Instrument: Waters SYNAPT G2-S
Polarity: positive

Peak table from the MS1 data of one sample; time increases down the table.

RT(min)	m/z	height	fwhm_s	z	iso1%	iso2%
9.56	745.262	4.3e2	17	1	46	-
9.56	331.054	4.1e2	10	-	-	-
9.56	334.133	3.9e2	5	-	-	-
9.56	799.237	3.6e2	19	-	-	-
9.56	247.163	3.1e2	19	-	-	-
9.56	361.067	2.3e2	10	-	-	-
9.56	104.069	2.2e2	16	-	-	-
9.58	643.249	6.0e2	19	-	-	-
9.58	316.084	4.8e2	22	-	-	-
9.58	186.071	4.5e2	9	-	-	-
9.58	837.225	4.4e2	5	-	-	-
9.58	330.095	3.5e2	8	-	-	-
9.58	344.109	3.2e2	17	-	-	-
9.58	403.146	2.9e2	10	-	-	-
9.58	517.164	2.9e2	13	-	-	-
9.58	472.180	2.7e2	20	-	-	-
9.58	454.154	2.5e2	16	-	-	-
9.58	816.322	2.3e2	18	-	-	-
9.59	305.041	4.5e2	14	-	-	-
9.59	302.182	3.9e2	13	-	-	-
9.59	309.161	3.7e2	30	-	-	-
9.59	377.090	3.5e2	10	-	-	-
9.59	387.095	2.8e2	7	-	-	-
9.59	318.072	2.6e2	12	-	-	-
9.59	603.269	2.4e2	15	-	-	-
9.59	152.068	2.4e2	25	-	-	-
9.59	422.467	2.3e2	13	-	-	-
9.59	199.177	2.3e2	7	-	-	-
9.59	332.054	2.3e2	12	-	-	-
9.61	831.293	4.5e2	20	1	46	-
9.61	457.154	4.0e2	14	-	-	-
9.61	488.157	3.1e2	17	-	-	-
9.61	278.095	2.8e2	9	-	-	-
9.61	360.082	2.6e2	12	-	-	-
9.61	472.443	2.3e2	26	-	-	-
9.63	360.121	4.8e2	9	-	-	-
9.63	377.095	3.8e2	14	-	-	-
9.63	230.136	3.1e2	44	-	-	-
9.63	429.232	2.8e2	14	-	-	-
9.63	210.108	2.6e2	22	-	-	-
9.63	130.085	2.4e2	15	-	-	-
9.63	339.368	2.4e2	9	-	-	-
9.64	473.127	6.0e2	14	-	-	-
9.64	659.214	4.9e2	17	-	-	-
9.64	386.143	3.5e2	16	-	-	-
9.64	175.117	3.0e2	4	-	-	-
9.64	402.124	2.8e2	15	-	-	-
9.64	303.061	2.7e2	7	-	-	-
9.64	190.141	2.7e2	79	-	-	-
9.64	792.650	2.6e2	8	-	-	-
9.64	575.186	2.6e2	4	-	-	-
9.64	290.069	2.5e2	16	-	-	-
9.64	544.165	2.3e2	7	-	-	-
9.64	332.303	2.2e2	29	-	-	-
9.66	278.099	3.7e2	18	-	-	-
9.66	526.423	3.4e2	26	-	-	-
9.66	501.191	3.1e2	19	-	-	-
9.66	253.114	2.9e2	32	-	-	-
9.66	644.254	2.3e2	17	-	-	-
9.68	729.281	5.3e2	20	-	-	-
9.68	386.146	4.4e2	10	-	-	-
9.68	111.090	4.2e2	28	-	-	-
9.68	331.057	4.1e2	7	-	-	-
9.68	330.093	3.0e2	14	-	-	-
9.68	112.048	2.4e2	17	-	-	-
9.68	269.105	2.3e2	8	-	-	-
9.71	792.659	5.7e2	27	-	-	-
9.71	126.053	4.2e2	38	-	-	-
9.71	190.105	4.1e2	5	-	-	-
9.71	373.135	3.7e2	22	-	-	-
9.71	695.620	3.2e2	25	-	-	-
9.71	417.163	2.4e2	13	-	-	-
9.72	254.098	5.4e2	38	-	-	-
9.72	348.321	4.7e2	38	-	-	-
9.72	283.124	4.6e2	10	-	-	-
9.72	691.591	4.4e2	9	-	-	-
9.72	324.142	4.0e2	14	-	-	-
9.72	309.158	2.5e2	9	-	-	-
9.72	199.106	2.4e2	37	-	-	-
9.74	230.093	3.7e2	11	-	-	-
9.74	393.243	2.9e2	41	-	-	-
9.74	259.113	2.8e2	24	-	-	-
9.74	800.236	2.6e2	8	-	-	-
9.74	308.182	2.5e2	31	-	-	-
9.76	295.125	4.7e2	34	-	-	-
9.76	177.956	2.8e2	9	-	-	-
9.78	765.630	5.3e2	12	1	28	-
9.78	256.924	5.2e2	15	-	-	-
9.78	345.149	3.1e2	25	-	-	-
9.78	358.869	3.0e2	15	-	-	-
9.78	538.812	2.9e2	12	-	-	-
9.78	356.871	2.8e2	21	-	-	-
9.78	429.083	2.5e2	46	-	-	-
9.79	420.891	4.8e2	8	-	-	-
9.79	364.961	4.5e2	12	-	-	-
9.79	418.237	3.0e2	41	-	-	-
9.79	811.362	2.6e2	24	-	-	-
9.79	374.845	2.3e2	6	-	-	-
9.81	438.835	5.9e2	5	-	-	-
9.81	374.336	4.4e2	18	-	-	-
9.81	752.630	3.2e2	45	-	-	-
9.81	346.304	3.2e2	20	-	-	-
9.81	837.223	3.1e2	12	-	-	-
9.81	277.119	2.9e2	12	-	-	-
9.81	340.925	2.8e2	10	-	-	-
9.81	318.879	2.2e2	7	-	-	-
9.83	612.178	4.2e2	8	-	-	-
9.83	458.846	2.4e2	10	-	-	-
9.84	318.916	5.4e2	17	-	-	-
9.84	160.058	4.1e2	11	-	-	-
9.84	414.161	4.1e2	22	-	-	-
9.84	306.302	4.0e2	26	-	-	-
9.84	402.402	3.8e2	13	-	-	-
9.84	528.506	3.4e2	17	-	-	-
9.84	324.924	3.1e2	27	-	-	-
9.84	415.142	3.0e2	12	-	-	-
9.84	327.196	2.4e2	14	-	-	-
9.86	176.959	5.0e2	19	-	-	-
9.86	340.897	4.3e2	20	-	-	-
9.86	556.431	2.8e2	34	-	-	-
9.86	286.306	2.5e2	9	-	-	-
9.86	298.880	2.4e2	14	-	-	-
9.86	278.906	2.2e2	13	-	-	-
9.88	449.195	4.2e2	26	-	-	-
9.88	535.230	3.7e2	13	-	-	-
9.88	173.078	3.6e2	45	-	-	-
9.88	354.280	3.3e2	53	-	-	-
9.88	363.366	3.1e2	11	-	-	-
9.88	378.850	3.0e2	19	-	-	-
9.88	600.459	2.7e2	18	-	-	-
9.90	506.267	3.8e2	13	-	-	-
9.90	471.173	3.7e2	14	-	-	-
9.90	308.179	2.3e2	8	-	-	-
9.90	439.170	2.2e2	8	-	-	-
9.90	800.235	2.2e2	29	-	-	-
9.91	258.276	4.5e2	35	-	-	-
9.91	793.667	3.9e2	25	-	-	-
9.91	200.995	3.6e2	14	-	-	-
9.91	295.129	3.2e2	15	-	-	-
9.91	725.329	2.9e2	20	-	-	-
9.91	534.245	2.8e2	35	-	-	-
9.91	241.233	2.2e2	7	-	-	-
9.93	738.611	4.8e2	32	-	-	-
9.93	268.260	3.9e2	14	-	-	-
9.93	138.053	3.9e2	37	-	-	-
9.93	146.079	2.8e2	20	-	-	-
9.93	793.657	2.6e2	12	-	-	-
9.95	638.296	5.4e2	23	-	-	-
9.95	401.211	5.2e2	17	-	-	-
9.95	355.065	4.9e2	41	-	-	-
9.95	227.107	3.9e2	40	-	-	-
9.95	152.068	3.1e2	32	-	-	-
9.95	276.105	2.6e2	20	-	-	-
9.95	283.128	2.6e2	6	-	-	-
9.98	296.290	3.2e2	10	-	-	-
9.98	272.090	2.5e2	35	-	-	-
9.99	837.217	3.8e2	8	-	-	-
10.01	189.085	4.4e2	21	-	-	-
10.01	269.103	3.4e2	11	-	-	-
10.01	170.127	3.4e2	67	-	-	-
10.01	256.113	3.3e2	5	-	-	-
10.01	792.670	3.0e2	8	-	-	-
10.01	328.352	2.6e2	26	-	-	-
10.01	255.130	2.4e2	10	-	-	-
10.01	376.355	2.3e2	15	-	-	-
10.03	206.042	4.4e2	27	-	-	-
10.04	724.326	5.4e2	13	-	-	-
10.04	552.258	5.3e2	10	-	-	-
10.04	299.145	5.3e2	31	-	-	-
10.04	237.149	4.8e2	18	-	-	-
10.04	313.134	4.1e2	5	-	-	-
10.04	765.637	3.8e2	14	1	46	-
10.04	208.094	3.6e2	40	-	-	-
10.04	460.472	3.0e2	13	-	-	-
10.04	130.049	2.6e2	18	-	-	-
10.06	310.197	2.8e2	49	-	-	-
10.08	189.086	4.9e2	7	-	-	-
10.08	415.147	3.7e2	6	-	-	-
10.08	439.169	2.9e2	6	-	-	-
10.08	186.019	2.6e2	32	-	-	-
10.08	528.505	2.2e2	8	-	-	-
10.10	212.234	5.1e2	49	-	-	-
10.10	309.160	3.7e2	22	-	-	-
10.10	151.624	3.4e2	20	-	-	-
10.10	516.535	3.0e2	17	-	-	-
10.10	546.390	2.6e2	10	-	-	-
10.10	433.173	2.5e2	10	-	-	-
10.10	693.603	2.5e2	17	-	-	-
10.10	280.093	2.3e2	11	-	-	-
10.10	242.280	2.2e2	9	-	-	-
10.11	612.184	2.7e2	8	-	-	-
10.11	811.372	2.7e2	18	-	-	-
10.13	294.171	4.4e2	10	-	-	-
10.13	408.174	3.8e2	38	-	-	-
10.13	277.124	2.6e2	24	-	-	-
10.13	209.151	2.4e2	21	-	-	-
10.15	341.013	3.1e2	35	-	-	-
10.15	199.105	2.7e2	18	-	-	-
10.15	356.065	2.2e2	8	-	-	-
10.16	352.209	5.0e2	21	-	-	-
10.16	209.169	3.4e2	9	-	-	-
10.16	613.173	3.3e2	34	-	-	-
10.16	168.066	2.7e2	45	-	-	-
10.16	253.111	2.7e2	9	-	-	-
10.16	147.009	2.2e2	20	-	-	-
10.18	792.658	4.9e2	10	-	-	-
10.18	724.335	4.8e2	13	-	-	-
10.18	180.100	4.4e2	36	-	-	-
10.18	386.148	2.8e2	14	-	-	-
10.18	319.128	2.7e2	51	-	-	-
10.18	530.518	2.4e2	20	-	-	-
10.18	172.040	2.3e2	20	-	-	-
10.18	527.425	2.2e2	13	-	-	-
10.18	187.124	2.2e2	13	-	-	-
10.20	432.173	5.6e2	38	1	30	-
10.20	363.158	4.9e2	17	-	-	-
10.20	265.111	3.5e2	17	-	-	-
10.20	506.271	3.1e2	27	-	-	-
10.20	278.099	2.7e2	23	-	-	-
10.20	277.116	2.4e2	12	-	-	-
10.20	351.154	2.4e2	5	-	-	-
10.22	224.089	3.5e2	9	-	-	-
10.22	140.000	2.5e2	19	-	-	-
10.24	230.093	6.0e2	34	-	-	-
10.24	283.125	4.8e2	12	-	-	-
10.24	127.073	3.4e2	17	-	-	-
10.24	482.397	2.6e2	42	-	-	-
10.24	252.106	2.6e2	15	-	-	-
10.24	170.079	2.5e2	18	-	-	-
10.24	127.031	2.5e2	30	-	-	-
10.26	638.291	5.9e2	48	-	-	-
10.26	254.099	5.4e2	19	-	-	-
10.26	557.205	3.6e2	14	-	-	-
10.26	215.014	3.3e2	5	-	-	-
10.26	230.137	2.7e2	8	-	-	-
10.26	300.109	2.7e2	19	-	-	-
10.26	779.648	2.3e2	10	-	-	-
10.28	138.053	3.3e2	26	-	-	-
10.28	837.229	3.1e2	18	-	-	-
10.28	185.062	2.7e2	7	-	-	-
10.28	308.179	2.4e2	12	-	-	-
10.30	831.291	3.6e2	26	-	-	-
10.30	502.490	2.7e2	8	-	-	-
10.30	288.082	2.4e2	11	-	-	-
10.33	729.281	4.7e2	11	-	-	-
10.33	269.299	4.2e2	50	-	-	-
10.33	166.084	2.7e2	44	-	-	-
10.33	104.069	2.3e2	24	-	-	-
10.35	337.138	4.8e2	28	-	-	-
10.35	343.290	2.9e2	41	-	-	-
10.35	528.503	2.7e2	13	-	-	-
10.35	386.120	2.6e2	14	-	-	-
10.35	361.137	2.5e2	34	-	-	-
10.35	600.462	2.5e2	12	-	-	-
10.35	112.049	2.3e2	25	-	-	-
10.35	512.408	2.3e2	64	-	-	-
10.36	312.151	4.6e2	47	-	-	-
10.36	643.254	3.7e2	3	-	-	-
10.36	156.063	3.3e2	13	-	-	-
10.36	535.231	3.1e2	19	-	-	-
10.36	402.403	2.4e2	35	-	-	-
10.38	296.290	4.3e2	10	-	-	-
10.38	224.091	4.2e2	25	-	-	-
10.38	402.118	3.6e2	31	-	-	-
10.38	302.939	2.9e2	17	-	-	-
10.40	687.199	4.9e2	10	-	-	-
10.40	837.240	3.1e2	11	-	-	-
10.40	335.337	3.0e2	10	-	-	-
10.40	415.031	2.9e2	11	-	-	-
10.40	639.297	2.8e2	50	-	-	-
10.40	479.209	2.5e2	22	-	-	-
10.40	393.242	2.4e2	19	-	-	-
10.42	764.638	3.1e2	16	-	-	-
10.42	226.141	2.7e2	47	-	-	-
10.42	104.106	2.7e2	6	-	-	-
10.42	373.137	2.6e2	16	-	-	-
10.42	409.178	2.4e2	11	-	-	-
10.43	146.079	3.3e2	22	-	-	-
10.43	324.146	2.7e2	11	-	-	-
10.43	386.143	2.4e2	10	-	-	-
10.43	692.587	2.4e2	18	-	-	-
10.43	362.879	2.3e2	14	-	-	-
10.45	280.092	2.5e2	54	-	-	-
10.47	346.127	5.1e2	27	-	-	-
10.47	738.614	4.1e2	15	-	-	-
10.47	526.423	3.4e2	36	-	-	-
10.47	530.522	2.6e2	16	-	-	-
10.47	286.307	2.5e2	38	-	-	-
10.47	317.079	2.5e2	31	-	-	-
10.48	557.213	5.9e2	27	-	-	-
10.48	810.360	4.6e2	26	-	-	-
10.48	831.296	2.8e2	18	-	-	-
10.48	123.053	2.5e2	82	-	-	-
10.51	130.048	2.5e2	14	-	-	-
10.51	156.074	2.2e2	10	-	-	-
10.56	209.150	3.1e2	21	-	-	-
10.56	570.445	2.6e2	15	-	-	-
10.56	199.178	2.2e2	45	-	-	-
10.58	429.082	2.2e2	22	-	-	-
10.60	837.227	3.3e2	23	-	-	-
10.60	389.390	2.5e2	8	-	-	-
10.60	278.101	2.3e2	11	-	-	-
10.62	374.336	3.4e2	31	-	-	-
10.62	366.404	2.4e2	21	-	-	-
10.63	346.130	2.5e2	8	-	-	-
10.63	793.663	2.4e2	29	-	-	-
10.63	570.451	2.3e2	26	-	-	-
10.65	328.354	3.0e2	16	-	-	-
10.65	408.178	2.5e2	7	-	-	-
10.67	310.162	4.8e2	5	-	-	-
10.67	460.469	2.2e2	7	-	-	-
10.68	173.077	2.7e2	41	-	-	-
10.68	317.078	2.2e2	5	-	-	-
10.70	691.594	2.6e2	7	-	-	-
10.70	556.434	2.3e2	20	-	-	-
10.74	253.141	3.9e2	14	-	-	-
10.75	343.292	2.6e2	20	-	-	-
10.75	278.097	2.3e2	13	-	-	-
10.78	765.629	4.2e2	8	-	-	-
10.78	432.178	3.6e2	11	-	-	-
10.78	346.131	3.5e2	9	-	-	-
10.78	269.103	3.1e2	11	-	-	-
10.78	152.069	2.8e2	8	-	-	-
10.78	277.123	2.8e2	7	-	-	-
10.78	364.136	2.6e2	16	-	-	-
10.78	318.075	2.3e2	8	-	-	-
10.78	461.199	2.3e2	28	-	-	-
10.78	373.138	2.3e2	10	-	-	-
10.78	305.041	2.3e2	27	-	-	-
10.80	810.364	4.8e2	38	1	36	-
10.80	765.637	2.9e2	18	-	-	-
10.80	156.063	2.5e2	26	-	-	-
10.83	337.139	4.0e2	9	-	-	-
10.83	122.080	2.9e2	9	-	-	-
10.87	799.236	3.0e2	23	-	-	-
10.87	354.280	3.0e2	9	-	-	-
10.89	423.196	3.0e2	10	-	-	-
10.89	659.230	2.8e2	15	-	-	-
10.90	619.338	4.9e2	5	2	74	-
10.90	158.094	2.4e2	8	-	-	-
10.90	503.100	2.3e2	10	-	-	-
10.92	295.128	3.6e2	7	-	-	-
10.94	299.144	4.0e2	8	-	-	-
10.95	152.056	2.7e2	15	-	-	-
10.95	535.232	2.6e2	4	-	-	-
10.97	415.030	2.8e2	25	-	-	-
10.97	692.590	2.4e2	37	-	-	-
11.01	638.302	2.2e2	6	-	-	-
11.05	283.124	5.8e2	14	-	-	-
11.05	299.147	4.9e2	27	-	-	-
11.05	432.173	4.6e2	26	-	-	-
11.05	186.056	4.6e2	5	-	-	-
11.05	691.582	4.4e2	9	-	-	-
11.05	208.095	3.6e2	9	-	-	-
11.05	695.618	3.5e2	13	-	-	-
11.05	317.079	3.3e2	12	-	-	-
11.05	217.101	3.3e2	30	-	-	-
11.05	556.432	3.2e2	22	-	-	-
11.05	340.897	2.9e2	11	-	-	-
11.05	354.282	2.7e2	6	-	-	-
11.05	460.474	2.4e2	14	-	-	-
11.05	389.391	2.3e2	16	-	-	-
11.05	422.465	2.2e2	20	-	-	-
11.07	186.105	5.2e2	22	-	-	-
11.07	730.283	3.4e2	7	-	-	-
11.07	278.099	3.0e2	22	-	-	-
11.07	402.403	2.8e2	7	-	-	-
11.07	308.181	2.7e2	22	-	-	-
11.07	411.098	2.3e2	13	-	-	-
11.09	300.111	5.6e2	8	-	-	-
11.09	386.147	3.7e2	11	-	-	-
11.09	363.159	3.3e2	34	-	-	-
11.09	613.172	3.0e2	33	-	-	-
11.09	206.042	2.8e2	19	-	-	-
11.09	287.090	2.6e2	13	-	-	-
11.09	377.088	2.5e2	8	-	-	-
11.10	792.665	4.2e2	6	-	-	-
11.10	651.556	3.9e2	21	-	-	-
11.10	269.299	3.5e2	60	-	-	-
11.10	763.209	3.0e2	26	-	-	-
11.10	125.070	2.3e2	13	-	-	-
11.10	537.157	2.2e2	23	-	-	-
11.12	209.151	3.6e2	31	-	-	-
11.12	752.627	3.3e2	25	-	-	-
11.12	268.260	3.2e2	23	-	-	-
11.12	644.255	2.8e2	5	-	-	-
11.12	166.084	2.8e2	36	-	-	-
11.12	516.535	2.3e2	21	-	-	-
11.12	536.261	2.3e2	5	-	-	-
11.14	667.581	2.7e2	23	-	-	-
11.15	688.187	5.1e2	9	-	-	-
11.15	738.605	4.0e2	16	1	64	-
11.15	144.064	2.7e2	10	-	-	-
11.17	313.135	3.3e2	37	-	-	-
11.17	763.205	3.1e2	33	-	-	-
11.19	258.275	4.4e2	15	-	-	-
11.19	414.164	4.4e2	20	-	-	-
11.19	377.093	3.4e2	10	-	-	-
11.19	324.144	2.9e2	21	-	-	-
11.19	482.397	2.8e2	21	-	-	-
